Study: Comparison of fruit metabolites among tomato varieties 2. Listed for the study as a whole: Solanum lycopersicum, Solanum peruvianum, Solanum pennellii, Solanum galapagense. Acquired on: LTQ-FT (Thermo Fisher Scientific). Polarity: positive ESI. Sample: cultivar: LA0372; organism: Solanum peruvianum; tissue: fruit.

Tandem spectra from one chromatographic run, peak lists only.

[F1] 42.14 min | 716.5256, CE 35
S > 20 %: 575.4050

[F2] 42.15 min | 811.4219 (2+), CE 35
S > 20 %: 736.7504, 680.5796, 737.5031, 788.4893, 679.9753
M 5–20 %: 1165.5784, 666.2643, 722.8316, 793.6281, 1222.5934, 1066.5166, 1164.6482, 728.1409, 1166.5789, 723.4623
W ≤ 5 %: 1065.4993, 667.0351, 794.5547, 1221.5494, 681.3924, 308.2705

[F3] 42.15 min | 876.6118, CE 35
S > 20 %: 857.9472, 802.9926, 553.5903, 740.5039, 732.4586, 609.4722, 840.3463, 688.8636, 715.4628, 307.9977, 798.1931, 748.1838, 534.4212, 854.6893
M 5–20 %: 848.6106, 681.7004, 625.0692, 819.5270, 654.4568, 531.5237, 382.3621, 566.9153, 821.3397, 598.1579, 269.2109, 604.5349, 320.2296

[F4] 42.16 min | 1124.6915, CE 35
S > 20 %: 1066.4846
M 5–20 %: 1106.6808, 995.5953
W ≤ 5 %: 1106.0730, 1038.6122, 1096.7336

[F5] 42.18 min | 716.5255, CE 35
S > 20 %: 575.4261

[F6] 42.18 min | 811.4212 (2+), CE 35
S > 20 %: 736.7874, 680.4641, 737.4715, 1165.4958, 788.5241
M 5–20 %: 666.4184, 722.9979, 679.8289, 1222.5027, 1164.4683, 793.9302, 1066.4812, 793.2785, 1065.4624
W ≤ 5 %: 728.4527, 1166.5469, 727.6866

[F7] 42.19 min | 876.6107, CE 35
S > 20 %: 858.4879, 848.3836, 764.5049, 676.9818, 585.3162, 507.9268, 778.2117, 758.5569
M 5–20 %: 591.7606, 549.4304, 735.3702, 280.9137, 624.9355, 790.7188, 496.4236, 328.2944, 792.2858, 652.7134, 715.4827, 601.2037, 503.1131, 623.3508, 638.5099, 547.3642, 839.8208
W ≤ 5 %: 520.1217

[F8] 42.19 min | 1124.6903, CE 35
S > 20 %: 1066.6483, 1065.7263, 1106.6418
M 5–20 %: 1105.7499, 995.6306
W ≤ 5 %: 1096.6746, 1038.5853, 1067.6282

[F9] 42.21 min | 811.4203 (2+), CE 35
S > 20 %: 736.7873, 680.2705, 737.4647
M 5–20 %: 1165.5358, 681.0300, 788.3359, 666.6464, 722.7147, 1164.5330, 793.6373, 788.9601, 723.3628, 665.9533, 1222.5420, 1066.3608, 1166.5364, 1065.4194
W ≤ 5 %: 727.9523, 995.4077, 794.5235, 1223.3770, 1221.6039, 994.4097

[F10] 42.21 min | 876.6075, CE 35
S > 20 %: 858.4514, 844.4318, 785.0901, 848.4861, 785.9974, 569.0461, 856.3040, 576.9549, 855.0260, 860.5185, 702.3206
M 5–20 %: 761.7086, 795.4174, 624.7171, 623.7050, 545.5247, 728.1175, 586.8674, 516.7921, 859.1095, 455.1937, 586.0771, 530.6601, 450.6763, 840.4921, 603.1315, 534.4165, 369.3508, 674.9661

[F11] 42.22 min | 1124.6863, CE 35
S > 20 %: 1066.5858, 1065.6790, 1106.7192
M 5–20 %: 1106.1025, 995.5830
W ≤ 5 %: 1096.5525, 1038.6240, 1067.6344

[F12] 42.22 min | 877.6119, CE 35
S > 20 %: 859.6969, 567.3929, 551.6262, 625.5068, 858.4968, 711.7108, 351.4097, 719.6751, 688.4039, 737.0569, 777.5668, 808.7426
M 5–20 %: 534.4101, 779.2524, 747.4848, 822.7180, 805.4915, 795.9476, 550.2346, 689.2936, 837.6395, 705.5094, 725.5656, 583.6511, 293.1262, 580.8275, 791.4368, 447.4921, 561.5482
W ≤ 5 %: 723.6105

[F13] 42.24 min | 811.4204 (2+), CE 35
S > 20 %: 736.9424, 680.2515
M 5–20 %: 788.4878, 1165.5171, 681.1008, 722.7769, 666.1620, 793.6877, 1222.5873, 1164.4928, 1166.5050, 723.4653
W ≤ 5 %: 1066.4001, 737.9571, 666.8557, 1221.7308, 794.3668, 728.0764

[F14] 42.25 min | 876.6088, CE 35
S > 20 %: 858.4184, 551.2153, 830.7102, 702.4516, 832.6058, 624.5253, 765.4041, 634.2325, 623.6420, 548.2630, 290.0926, 747.5578
M 5–20 %: 485.4068, 666.4666, 686.4743, 680.5452, 841.8513, 566.3333, 772.1255, 812.7797, 575.6155, 639.5623, 622.9111, 717.5837, 549.2318, 517.1005, 576.6159, 414.0384, 567.3564, 696.3220, 690.3647
W ≤ 5 %: 786.2996

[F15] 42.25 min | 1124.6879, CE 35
S > 20 %: 1066.6493, 1106.5869
M 5–20 %: 1065.9226, 995.6821
W ≤ 5 %: 1038.6082, 1096.5032

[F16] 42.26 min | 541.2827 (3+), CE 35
S > 20 %: 736.4930
M 5–20 %: 491.3543, 509.7263, 525.7277, 497.8942
W ≤ 5 %: 679.9745, 737.3786

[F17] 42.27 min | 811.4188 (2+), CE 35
S > 20 %: 736.9160, 680.2165
M 5–20 %: 1165.5159, 788.2846, 680.9749, 722.9471, 789.0118, 666.3792, 737.8751, 1164.5302, 1222.5094, 793.6118, 728.2938, 1066.5439
W ≤ 5 %: 1166.5687, 802.1216, 1065.5005

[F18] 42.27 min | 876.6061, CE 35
S > 20 %: 833.2518, 620.3311, 789.0406, 859.1805, 808.5500, 549.5094, 500.1084, 624.6357, 793.2435, 495.3890, 790.2708, 818.7264, 347.1985, 830.1898, 633.3202
M 5–20 %: 496.3439, 802.2072, 618.6657, 417.4743, 667.5161

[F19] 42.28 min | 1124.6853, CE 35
S > 20 %: 1066.6005, 1106.6699, 1065.7375
M 5–20 %: 995.5383
W ≤ 5 %: 1105.8228, 1038.7217, 1067.6682

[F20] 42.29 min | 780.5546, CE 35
S > 20 %: 697.2991, 502.3648, 548.1319, 728.3180, 518.4437, 621.2368, 381.2260, 654.0651, 496.4962, 760.0385
M 5–20 %: 739.6290, 362.1991, 671.4759, 695.9329, 498.4974, 608.3645, 762.7354, 375.2388, 698.3749, 607.1524, 637.8565, 319.3170, 652.9368, 291.2421, 660.2653, 618.1571, 520.3768, 595.5195, 536.4103, 685.5903, 457.6653, 368.3413
W ≤ 5 %: 379.1915, 500.6087, 712.7983, 527.4272

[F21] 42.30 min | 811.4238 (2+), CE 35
S > 20 %: 736.7792, 680.3788, 737.4982, 788.5261, 1165.4827
M 5–20 %: 666.2236, 722.8177, 1164.4893, 1222.5684, 1066.4440, 723.5620, 1166.5444, 793.2896, 802.2715, 1065.4332, 667.0280
W ≤ 5 %: 793.8967, 727.8607, 681.3146, 1221.5071, 308.1456, 995.3398, 1067.4429

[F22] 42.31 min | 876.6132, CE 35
S > 20 %: 730.2178, 623.7673, 534.3440, 858.7326, 539.2452, 761.4222, 722.4193, 565.3369, 834.4633, 818.0280, 633.2820, 551.1184, 560.5576, 790.0616, 604.5860
M 5–20 %: 840.1262, 559.9176, 690.3849, 465.8527, 779.5956, 635.3221, 309.9221, 813.1116, 624.5858

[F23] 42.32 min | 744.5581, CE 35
S > 20 %: 603.5217
M 5–20 %: 533.2201, 453.2021, 602.4916, 482.3651
W ≤ 5 %: 725.8765, 464.3228

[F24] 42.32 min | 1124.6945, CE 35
S > 20 %: 1066.6433, 1065.7512, 1106.6404
M 5–20 %: 1105.7712, 995.5599
W ≤ 5 %: 1038.5625, 994.5690, 1067.6539, 1096.5771

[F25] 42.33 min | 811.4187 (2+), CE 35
S > 20 %: 736.9234, 680.2064
M 5–20 %: 788.4841, 1165.5397, 681.0032, 666.2311, 722.8699, 1222.6616, 793.6365, 1164.5894, 1066.4351
W ≤ 5 %: 727.7722, 1166.4839, 667.0320, 802.2995, 737.9491, 308.2401, 995.5242

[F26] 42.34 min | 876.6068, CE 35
S > 20 %: 858.4373, 304.1893, 477.1047, 846.9880, 552.2518, 776.2316, 745.4217, 778.3404, 534.2612, 500.6794, 332.3742, 499.5418, 580.4198, 372.6791, 847.9505, 567.7352, 714.6075, 637.6134, 452.4861, 620.1917, 772.7117
M 5–20 %: 786.3112, 750.2670, 551.0721, 485.4404, 724.3263, 754.0458, 567.0361, 616.3886, 478.6826, 533.3116, 737.5439

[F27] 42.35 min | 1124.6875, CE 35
S > 20 %: 1066.5944, 1065.5908, 1106.6084
M 5–20 %: 1105.6353, 995.5903, 994.5540
W ≤ 5 %: 1096.5774, 1038.6334

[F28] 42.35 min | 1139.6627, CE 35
S > 20 %: 1081.5447, 1121.5769
W ≤ 5 %: 1010.6436, 1053.4954

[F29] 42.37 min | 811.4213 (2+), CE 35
S > 20 %: 737.0902, 680.2803, 788.5286
M 5–20 %: 736.4604, 1165.4688, 722.9141, 666.1804, 680.9246, 793.7057, 1222.6140, 727.9779, 1066.4980, 1166.5200, 1164.4397
W ≤ 5 %: 667.0435, 1065.3933, 802.0774, 995.5315, 794.6078, 994.3339, 1221.4402

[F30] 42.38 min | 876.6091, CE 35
S > 20 %: 858.3608, 467.2192, 790.5955, 738.4946, 491.0240, 548.5400, 750.8563, 633.4139, 729.5627, 735.2680, 587.4444, 713.8196, 551.3883, 856.1741, 761.9056, 838.5927, 748.2963, 490.3625, 569.2418
M 5–20 %: 559.4252, 660.5347, 840.2015, 792.4435, 516.8084, 459.7072, 696.5252, 749.4289, 533.2759, 760.4359, 598.4604
W ≤ 5 %: 624.5429, 732.3958

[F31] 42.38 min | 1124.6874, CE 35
S > 20 %: 1066.6638, 1066.0115, 1106.6711
M 5–20 %: 995.5603
W ≤ 5 %: 1038.5862, 1105.9792, 1096.5974

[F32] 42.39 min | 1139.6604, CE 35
S > 20 %: 1081.5741, 1121.5792
W ≤ 5 %: 1010.6108, 1082.5304, 1111.5234

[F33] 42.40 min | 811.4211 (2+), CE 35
S > 20 %: 737.0162, 680.2698, 788.5358
M 5–20 %: 1165.4945, 680.9986, 736.3433, 722.9184, 666.4932, 793.6003, 1066.4656, 1222.5825, 728.1309, 1164.4553
W ≤ 5 %: 1221.7886, 1166.5226, 1065.5082, 794.3176, 994.4377, 995.4409

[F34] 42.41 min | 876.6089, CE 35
S > 20 %: 830.8096, 549.6041, 405.2624, 513.2648, 859.6280, 774.3702, 650.5131, 572.9682, 509.5039, 540.2531, 500.1441, 858.6340, 719.6511, 429.3459
M 5–20 %: 840.2289, 765.5815, 821.2069, 439.8117, 615.3198, 500.8632, 749.7055, 812.9386, 380.3296, 756.1083, 685.8574, 386.3062

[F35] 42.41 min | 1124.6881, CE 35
S > 20 %: 1066.6348, 1066.0073, 1106.6453
M 5–20 %: 995.5630, 1067.6692, 1105.9038
W ≤ 5 %: 1038.6617, 1096.6348

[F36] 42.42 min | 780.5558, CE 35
S > 20 %: 500.3685, 502.4396, 697.3148, 553.4268, 520.5917, 748.4864, 572.4581, 763.4232, 425.3590, 492.2557, 454.3162, 439.5209, 518.4233, 762.5950, 527.2728, 622.0782, 455.4368
M 5–20 %: 567.4265, 489.4766, 325.1594, 745.5606, 744.5694, 569.4691, 680.3456, 548.3541, 730.1830, 729.3542, 342.8130, 554.1230, 359.0626, 608.7972, 379.1077, 752.3465, 445.4269, 540.2648, 670.1901

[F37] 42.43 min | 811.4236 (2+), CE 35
S > 20 %: 736.8210, 680.2542, 737.5266
M 5–20 %: 788.3053, 1165.5481, 681.0152, 722.7324, 666.5953, 793.6403, 1164.3771, 789.0529, 1066.4659, 1222.4901
W ≤ 5 %: 1166.5422, 995.4167, 1065.5029, 665.9640, 728.4324, 1223.5116

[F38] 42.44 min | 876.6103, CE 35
S > 20 %: 838.2431, 622.1991, 830.5626, 549.3558, 551.4391, 859.5834, 567.9651, 680.1567, 377.2206, 739.9013, 737.1324, 722.4003, 666.6352, 798.6265, 750.2519, 678.0475, 801.8424, 552.8624, 736.4634, 534.5579, 748.4487, 860.5579
M 5–20 %: 776.4311, 778.6367, 760.1535, 644.3448, 499.0222, 540.3802, 502.1205, 313.9170, 714.6854, 747.5868, 790.3475, 409.3739, 858.4332

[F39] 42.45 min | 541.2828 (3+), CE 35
S > 20 %: 736.4880
M 5–20 %: 491.3233, 509.6595, 680.0471
W ≤ 5 %: 525.6838, 497.9902

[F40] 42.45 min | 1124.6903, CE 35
S > 20 %: 1066.5834, 1065.6753, 1106.6317
M 5–20 %: 995.5392
W ≤ 5 %: 1105.7461, 1038.6449, 1096.6086
